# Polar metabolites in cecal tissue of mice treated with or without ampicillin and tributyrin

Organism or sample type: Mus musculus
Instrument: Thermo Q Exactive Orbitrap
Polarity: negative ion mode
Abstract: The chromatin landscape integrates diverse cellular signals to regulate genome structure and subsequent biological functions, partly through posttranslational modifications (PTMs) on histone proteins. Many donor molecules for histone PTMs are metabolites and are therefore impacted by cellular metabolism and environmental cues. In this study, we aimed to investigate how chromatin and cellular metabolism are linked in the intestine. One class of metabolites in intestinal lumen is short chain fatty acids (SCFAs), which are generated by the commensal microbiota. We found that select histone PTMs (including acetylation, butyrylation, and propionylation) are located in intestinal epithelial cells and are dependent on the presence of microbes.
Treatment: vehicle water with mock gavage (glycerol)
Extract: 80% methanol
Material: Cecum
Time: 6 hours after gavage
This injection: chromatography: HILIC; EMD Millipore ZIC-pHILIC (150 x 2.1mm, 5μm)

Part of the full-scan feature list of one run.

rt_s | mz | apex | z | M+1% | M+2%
283 | 610.372 | 4.2e4 | - | - | -
283 | 596.394 | 4.2e4 | - | - | -
283 | 784.587 | 3.8e4 | - | - | -
283 | 612.388 | 3.4e4 | - | - | -
283 | 849.513 | 3.0e4 | - | - | -
284 | 116.929 | 2.4e5 | - | - | -
284 | 135.945 | 2.1e5 | - | - | -
284 | 159.103 | 7.9e4 | - | - | -
284 | 252.091 | 3.2e4 | - | - | -
284 | 124.007 | 3.1e4 | - | - | -
284 | 253.051 | 3.0e4 | - | - | -
284 | 200.129 | 2.8e4 | - | - | -
285 | 593.370 | 1.4e5 | 2 | 43 | -
285 | 816.576 | 1.2e5 | 1 | 44 | -
285 | 801.549 | 6.9e4 | - | - | -
285 | 451.090 | 5.0e4 | - | - | -
285 | 850.522 | 4.3e4 | 1 | 63 | -
285 | 869.573 | 4.2e4 | - | - | -
285 | 726.515 | 3.9e4 | 1 | 40 | -
285 | 598.373 | 3.3e4 | - | - | -
286 | 232.065 | 2.2e5 | - | - | -
286 | 61.008 | 1.4e5 | - | - | -
286 | 257.139 | 6.8e4 | - | - | -
286 | 204.124 | 3.5e4 | - | - | -
286 | 208.073 | 3.1e4 | - | - | -
287 | 463.283 | 2.7e5 | - | - | -
287 | 483.116 | 2.6e5 | 1 | 18 | -
287 | 522.357 | 2.1e5 | 1 | 27 | -
287 | 438.271 | 1.9e5 | 1 | 25 | -
287 | 628.326 | 7.4e4 | - | - | -
287 | 582.377 | 7.2e4 | - | - | -
287 | 496.281 | 7.0e4 | - | - | -
287 | 758.606 | 6.9e4 | - | - | -
287 | 607.422 | 4.3e4 | - | - | -
287 | 444.334 | 2.9e4 | - | - | -
288 | 112.986 | 3.0e5 | - | - | -
288 | 315.127 | 1.9e5 | 2 | 47 | -
288 | 122.036 | 1.0e5 | - | - | -
288 | 84.029 | 8.1e4 | - | - | -
288 | 161.082 | 7.9e4 | - | - | -
288 | 181.026 | 7.3e4 | - | - | -
288 | 208.029 | 7.3e4 | - | - | -
288 | 152.072 | 6.4e4 | - | - | -
288 | 97.030 | 5.5e4 | - | - | -
288 | 79.957 | 5.4e4 | - | - | -
288 | 203.093 | 4.4e4 | - | - | -
288 | 140.047 | 4.2e4 | - | - | -
288 | 155.071 | 3.4e4 | - | - | -
288 | 94.041 | 3.3e4 | - | - | -
288 | 159.007 | 3.0e4 | - | - | -
288 | 645.364 | 3.0e5 | 1 | 33 | -
288 | 579.391 | 2.2e5 | 1 | 37 | -
288 | 570.342 | 2.2e5 | 1 | 38 | -
288 | 551.305 | 2.1e5 | 1 | 43 | -
288 | 590.348 | 1.6e5 | - | - | -
288 | 629.333 | 1.5e5 | 1 | 48 | -
288 | 459.252 | 1.2e5 | - | - | -
288 | 866.556 | 1.2e5 | 1 | 63 | -
288 | 612.331 | 1.0e5 | 1 | 58 | -
288 | 606.342 | 1.0e5 | 1 | 54 | -
288 | 822.529 | 9.4e4 | - | - | -
288 | 531.300 | 8.1e4 | 1 | 43 | -
288 | 460.260 | 7.8e4 | - | - | -
288 | 546.394 | 7.3e4 | - | - | -
288 | 518.324 | 7.0e4 | - | - | -
288 | 586.316 | 6.5e4 | - | - | -
288 | 796.515 | 6.4e4 | - | - | -
288 | 482.120 | 5.9e4 | - | - | -
288 | 461.267 | 5.8e4 | - | - | -
288 | 520.341 | 5.2e4 | - | - | -
288 | 602.310 | 5.2e4 | - | - | -
288 | 457.236 | 5.1e4 | - | - | -
288 | 577.374 | 4.4e4 | - | - | -
288 | 595.384 | 4.0e4 | - | - | -
288 | 630.415 | 3.1e4 | - | - | -
290 | 95.025 | 2.4e5 | - | - | -
290 | 162.903 | 2.3e5 | - | - | -
290 | 157.087 | 2.0e5 | - | - | -
290 | 115.040 | 1.9e5 | - | - | -
290 | 204.981 | 1.8e5 | - | - | -
290 | 201.077 | 1.8e5 | - | - | -
290 | 173.045 | 1.7e5 | - | - | -
290 | 208.065 | 1.6e5 | - | - | -
290 | 175.098 | 1.6e5 | - | - | -
290 | 409.236 | 1.4e5 | - | - | -
290 | 133.992 | 1.3e5 | - | - | -
290 | 164.900 | 1.3e5 | - | - | -
290 | 184.991 | 1.1e5 | - | - | -
290 | 315.109 | 1.0e5 | - | - | -
290 | 214.054 | 1.0e5 | - | - | -
290 | 322.117 | 1.0e5 | 2 | 30 | -
290 | 202.054 | 9.0e4 | - | - | -
290 | 187.098 | 8.9e4 | - | - | -
290 | 262.096 | 8.9e4 | - | - | -
290 | 308.119 | 8.8e4 | - | - | -
290 | 127.001 | 8.2e4 | - | - | -
290 | 199.098 | 7.4e4 | - | - | -
290 | 289.129 | 6.2e4 | - | - | -
290 | 323.125 | 5.8e4 | 2 | 55 | -
290 | 217.072 | 5.8e4 | - | - | -
